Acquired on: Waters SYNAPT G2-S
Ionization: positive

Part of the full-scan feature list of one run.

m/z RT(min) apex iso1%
282.0495 8.04 5.2e2 -
513.8970 8.04 5.2e2 -
207.0310 8.04 4.7e2 -
664.4536 8.04 4.4e2 -
357.2061 8.04 3.4e2 -
164.1288 8.04 3.4e2 -
251.0383 8.12 9.9e2 -
457.9592 8.12 9.1e2 -
636.9029 8.12 8.5e2 -
350.9262 8.12 8.3e2 -
118.0657 8.12 8.1e2 -
157.0975 8.12 8.1e2 -
294.9870 8.12 7.2e2 -
686.0142 8.12 6.9e2 -
326.9497 8.12 5.7e2 -
475.9366 8.12 5.6e2 -
761.9273 8.12 4.8e2 -
245.9716 8.12 4.5e2 -
165.9642 8.12 4.3e2 -
767.9270 8.12 4.0e2 -
137.0605 8.12 3.6e2 -
187.1266 8.12 3.6e2 -
811.0314 8.18 1.1e3 -
326.9390 8.18 9.4e2 -
140.0021 8.18 8.4e2 -
101.0085 8.18 8.3e2 -
721.5047 8.18 7.8e2 -
147.9919 8.18 7.0e2 -
479.9513 8.18 6.6e2 -
848.9818 8.18 6.4e2 -
658.8967 8.18 6.1e2 -
142.0353 8.18 5.5e2 -
783.9020 8.18 5.1e2 -
369.2488 8.18 4.6e2 -
604.9544 8.18 4.4e2 -
221.0848 8.18 4.1e2 -
309.1836 8.18 4.1e2 -
102.9689 8.18 3.7e2 -
109.0658 8.18 3.4e2 -
415.2519 8.18 3.3e2 -
296.2938 8.18 2.6e2 -
193.1432 8.18 2.6e2 -
297.0463 8.18 2.3e2 -
200.1278 8.24 1.1e3 -
125.0265 8.24 7.6e2 -
273.1670 8.24 7.6e2 -
126.1277 8.24 6.2e2 -
230.1591 8.24 6.2e2 -
160.1799 8.24 5.0e2 -
282.0516 8.24 4.6e2 -
127.0213 8.24 4.6e2 -
520.3329 8.24 4.3e2 -
177.1121 8.24 4.3e2 -
271.1989 8.24 4.2e2 -
195.1230 8.24 3.9e2 -
127.0734 8.24 3.5e2 -
104.0711 8.24 3.3e2 -
231.0845 8.24 2.9e2 -
226.1438 8.32 1.2e3 -
240.2686 8.32 1.1e3 -
205.0684 8.32 9.8e2 -
132.1022 8.32 9.6e2 -
121.0399 8.32 8.6e2 -
309.2176 8.32 8.0e2 -
307.0429 8.32 7.8e2 -
268.2623 8.32 7.7e2 -
115.0329 8.32 6.6e2 -
343.2952 8.32 5.3e2 -
323.1986 8.32 4.6e2 -
182.1905 8.32 4.0e2 -
343.0147 8.32 3.7e2 -
468.3880 8.32 3.6e2 -
225.1307 8.32 3.3e2 -
324.3272 8.32 3.2e2 -
327.0777 8.32 2.5e2 -
105.0348 8.32 2.4e2 -
255.0907 8.38 1.1e3 -
158.9970 8.38 1.0e3 -
152.0709 8.38 8.4e2 -
168.0667 8.38 7.6e2 -
143.0195 8.38 6.2e2 -
253.1910 8.38 5.3e2 -
357.0659 8.38 5.0e2 -
125.1122 8.38 5.0e2 -
251.1500 8.38 4.5e2 -
138.0918 8.38 4.4e2 -
206.1020 8.38 3.6e2 -
286.3107 8.38 3.6e2 -
189.1248 8.38 2.4e2 -
188.1755 8.46 1.1e3 -
164.0921 8.46 1.0e3 -
187.1079 8.46 1.0e3 -
112.8965 8.46 9.5e2 -
279.0393 8.46 8.9e2 -
339.0489 8.46 5.5e2 -
191.0551 8.46 4.1e2 -
221.1393 8.46 3.9e2 -
294.2066 8.46 3.9e2 -
270.1789 8.46 3.5e2 -
152.1076 8.46 3.3e2 -
283.0482 8.46 3.0e2 -
219.1862 8.46 3.0e2 -
611.1797 8.51 1.1e3 -
220.1180 8.51 7.7e2 -
416.0349 8.51 6.0e2 -
206.1169 8.51 5.8e2 -
371.0660 8.51 4.8e2 -
266.9999 8.51 4.7e2 -
458.4759 8.51 4.0e2 -
326.9661 8.51 4.0e2 -
354.2010 8.51 3.8e2 -
190.1441 8.51 3.7e2 -
210.1863 8.51 3.0e2 -
267.1370 8.59 6.3e2 -
689.1936 8.59 4.8e2 -
512.4124 8.59 4.0e2 -
280.1899 8.59 3.9e2 -
103.9561 8.59 3.6e2 -
371.1015 8.59 3.0e2 -
457.2701 8.65 5.6e2 -
166.0861 8.65 4.2e2 -
439.1932 8.71 6.4e2 -
509.3569 8.71 3.6e2 -
354.7795 8.79 1.1e3 -
117.0552 8.79 1.1e3 -
528.6289 8.79 9.6e2 -
628.5794 8.79 8.3e2 -
390.7168 8.79 6.4e2 -
113.1077 8.79 6.2e2 -
582.5970 8.79 5.4e2 -
621.6115 8.79 5.1e2 -
609.6000 8.79 5.0e2 -
533.3440 8.79 4.3e2 -
222.8242 8.79 3.9e2 -
726.5432 8.79 3.9e2 -
629.3124 8.79 3.5e2 -
750.5815 8.79 2.8e2 -
522.6536 8.85 1.2e3 -
551.6333 8.85 1.2e3 -
606.6407 8.85 1.1e3 -
414.7620 8.85 1.1e3 -
572.6320 8.85 1.1e3 -
330.8178 8.85 1.0e3 37
201.1169 8.85 1.0e3 -
514.6984 8.85 1.0e3 -
646.5791 8.85 9.8e2 -
792.5200 8.85 9.4e2 -
444.6850 8.85 8.7e2 -
552.6756 8.85 8.5e2 -
523.6532 8.85 7.9e2 -
446.6842 8.85 7.8e2 -
709.5471 8.85 7.7e2 -
828.4986 8.85 7.6e2 -
594.6061 8.85 7.2e2 -
674.5857 8.85 6.6e2 -
542.6492 8.85 6.5e2 -
388.7212 8.85 6.3e2 -
374.7501 8.85 6.2e2 -
195.9935 8.85 6.0e2 -
156.0429 8.85 5.7e2 -
756.5704 8.85 5.6e2 -
318.7832 8.85 5.6e2 -
587.6003 8.85 5.4e2 -
627.5776 8.85 4.8e2 -
560.6185 8.85 4.6e2 -
138.9198 8.85 4.2e2 -
826.5034 8.85 4.1e2 -
816.5744 8.85 3.8e2 -
516.6950 8.85 3.6e2 -
736.5939 8.85 3.5e2 -
778.5079 8.85 3.5e2 -
771.5453 8.85 3.1e2 -
732.5258 8.85 2.7e2 -
574.6366 8.93 1.2e3 -
298.8138 8.93 1.1e3 -
512.6612 8.93 1.0e3 30
526.6319 8.93 1.0e3 -
571.6339 8.93 9.9e2 -
492.6896 8.93 9.4e2 -
470.7285 8.93 9.1e2 -
688.5880 8.93 9.0e2 -
553.6509 8.93 8.3e2 -
297.1435 8.93 8.2e2 -
583.6229 8.93 7.8e2 48
641.5901 8.93 7.7e2 -
646.5688 8.93 7.2e2 -
453.2101 8.93 6.5e2 -
774.5481 8.93 6.3e2 -
483.2174 8.93 6.1e2 -
622.6076 8.93 6.1e2 -
710.5528 8.93 6.0e2 -
711.5456 8.93 5.7e2 70
620.5884 8.93 5.5e2 -
608.6391 8.93 5.2e2 -
566.7025 8.93 5.2e2 -
576.6346 8.93 5.0e2 -
559.6196 8.93 5.0e2 -
744.5525 8.93 4.9e2 -
332.8161 8.93 4.8e2 -
766.4939 8.93 4.1e2 -
